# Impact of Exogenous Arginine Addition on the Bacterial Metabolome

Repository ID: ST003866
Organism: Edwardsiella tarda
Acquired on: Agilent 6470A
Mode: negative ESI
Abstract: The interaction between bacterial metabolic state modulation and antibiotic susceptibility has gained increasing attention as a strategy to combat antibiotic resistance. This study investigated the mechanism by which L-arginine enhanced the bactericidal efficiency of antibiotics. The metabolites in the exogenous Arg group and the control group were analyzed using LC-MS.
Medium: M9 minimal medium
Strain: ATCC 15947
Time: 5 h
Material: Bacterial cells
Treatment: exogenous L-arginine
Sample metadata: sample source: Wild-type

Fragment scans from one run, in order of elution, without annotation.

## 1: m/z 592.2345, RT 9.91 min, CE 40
592.241:4 311.075:2 295.263:3 292.059:10 279.232:4 268.236:2 267.233:100 207.193:2 196.894:3 179.891:3 178.883:2 152.995:38 150.979:2 145.136:2 100.078:2 99.924:2 78.958:31

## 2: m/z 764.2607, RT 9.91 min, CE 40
560.297:35 492.312:29 304.671:7 295.264:100 293.290:7 112.984:26

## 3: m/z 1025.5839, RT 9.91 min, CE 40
1025.581:30 999.038:6 695.514:8 587.480:7 560.300:26 368.933:7 267.233:59 152.995:100 96.969:10 78.958:84 73.992:5

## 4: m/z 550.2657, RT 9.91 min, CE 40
539.326:11 492.309:20 421.236:14 295.264:100 267.233:11 224.826:13 217.994:7 217.961:38 217.916:12 152.995:50 78.958:32

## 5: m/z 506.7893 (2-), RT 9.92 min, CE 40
506.789:1 296.269:1 295.264:15 268.236:7 267.233:100 256.060:1 255.232:3 238.049:1 152.995:8 78.958:5

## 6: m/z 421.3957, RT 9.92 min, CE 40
267.233:3 254.221:4 253.217:70 219.066:2 185.021:2 171.005:3 167.010:4 153.998:1 153.024:1 152.995:100 152.958:1 150.979:2 110.984:4 96.968:5 78.958:63

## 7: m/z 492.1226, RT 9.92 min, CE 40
296.266:1 295.264:100 295.184:1 214.048:2 196.037:1 140.010:2 78.958:4

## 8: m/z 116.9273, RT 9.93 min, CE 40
116.928:100 100.925:4 99.925:18

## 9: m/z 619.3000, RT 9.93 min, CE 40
619.301:7 589.236:2 422.238:2 421.235:55 355.003:2 267.234:4 258.263:1 227.204:1 218.197:11 171.006:3 152.995:100 150.980:1 102.949:1 96.969:5 78.958:66 50.978:1

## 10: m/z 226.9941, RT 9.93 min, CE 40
226.994:6 224.850:4 224.829:4 162.998:8 159.979:5 158.977:97 142.991:6 131.984:6 130.982:100 114.987:22 102.988:18 86.993:12 70.998:9

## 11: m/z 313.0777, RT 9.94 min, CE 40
252.987:11 217.853:38 217.826:60 178.993:8 164.097:7 93.000:10 91.021:100 74.989:34

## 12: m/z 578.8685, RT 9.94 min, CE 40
560.302:2 530.992:2 464.278:2 421.235:5 403.227:2 306.917:3 268.237:4 267.233:31 238.932:5 217.872:10 217.844:8 155.146:1 152.995:100 112.984:5 102.956:8 96.968:4 78.958:48

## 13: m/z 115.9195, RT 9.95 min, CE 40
115.920:100 100.925:1 99.925:29

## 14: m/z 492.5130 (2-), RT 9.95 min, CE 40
296.267:5 295.264:100 295.184:1 267.233:2 227.202:1 214.048:2 196.037:1 152.995:1 140.011:2 78.958:3 73.814:1

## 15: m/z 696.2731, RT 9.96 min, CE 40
560.302:23 492.313:36 295.264:100 243.157:13 220.179:46 220.152:26 179.155:13 112.984:15 78.958:14

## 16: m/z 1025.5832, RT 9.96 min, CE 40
1025.591:31 560.298:34 404.899:7 334.406:7 267.233:66 224.836:11 152.995:100 96.968:10 96.856:6 78.958:75

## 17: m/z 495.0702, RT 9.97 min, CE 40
268.236:1 267.301:1 267.233:100 227.031:3 171.005:1 152.995:26 78.958:11 55.030:3

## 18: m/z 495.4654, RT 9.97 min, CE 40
268.236:4 267.233:100 267.164:1 227.032:4 217.858:2 217.832:1 171.006:1 152.995:30 96.968:1 78.958:16 55.030:3

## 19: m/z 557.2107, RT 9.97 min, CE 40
489.223:24 421.237:66 334.165:17 253.218:79 152.995:100 148.956:48 78.958:70

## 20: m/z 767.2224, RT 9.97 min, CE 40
563.260:21 495.274:84 426.924:13 378.943:13 310.953:22 267.232:100 218.123:32 218.096:72 152.994:43 141.149:10 112.984:31 83.091:11 78.958:23

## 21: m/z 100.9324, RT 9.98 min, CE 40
100.932:100 86.000:5 83.929:1 71.019:1 56.914:1

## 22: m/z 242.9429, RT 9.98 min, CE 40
202.992:2 174.955:100 160.975:3 146.960:84 118.965:18 115.919:1 89.087:1

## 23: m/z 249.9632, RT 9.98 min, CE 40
177.184:12 118.972:10 113.988:100 112.984:84 79.956:31

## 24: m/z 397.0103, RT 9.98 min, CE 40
297.360:11 229.208:24 228.204:100 227.201:44 221.271:35 192.928:41 173.081:11 165.091:36 146.922:38 90.932:51 78.957:16 63.961:11

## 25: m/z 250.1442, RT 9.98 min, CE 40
250.144:87 218.052:70 218.025:40 185.128:10 184.233:11 114.989:11 113.988:85 112.984:100

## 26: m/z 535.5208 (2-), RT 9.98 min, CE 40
535.521:95 414.850:13 297.291:100 268.236:33 267.234:30 254.249:14 227.203:12 224.820:12 218.064:20 218.026:40 217.983:15 167.693:9 152.995:36 131.262:12 113.895:9 89.891:12 78.958:16

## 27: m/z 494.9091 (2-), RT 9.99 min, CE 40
267.302:1 267.233:100 227.032:4 217.869:4 171.006:1 152.995:24 78.958:9

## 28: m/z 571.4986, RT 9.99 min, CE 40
532.114:8 515.168:8 503.241:22 482.286:7 435.253:32 422.495:7 415.820:8 267.233:100 152.994:17 78.958:9 57.015:6

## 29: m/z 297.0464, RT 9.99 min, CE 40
297.048:100 276.991:25 264.983:12 256.983:29 228.989:19 224.842:23 160.975:39 149.008:55 132.980:37 104.028:12 92.927:16

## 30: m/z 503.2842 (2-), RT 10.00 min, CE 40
739.334:2 436.257:1 435.251:40 268.236:3 267.233:100 218.720:6 218.696:1 185.021:3 167.011:1 152.995:2 110.984:2 78.958:3
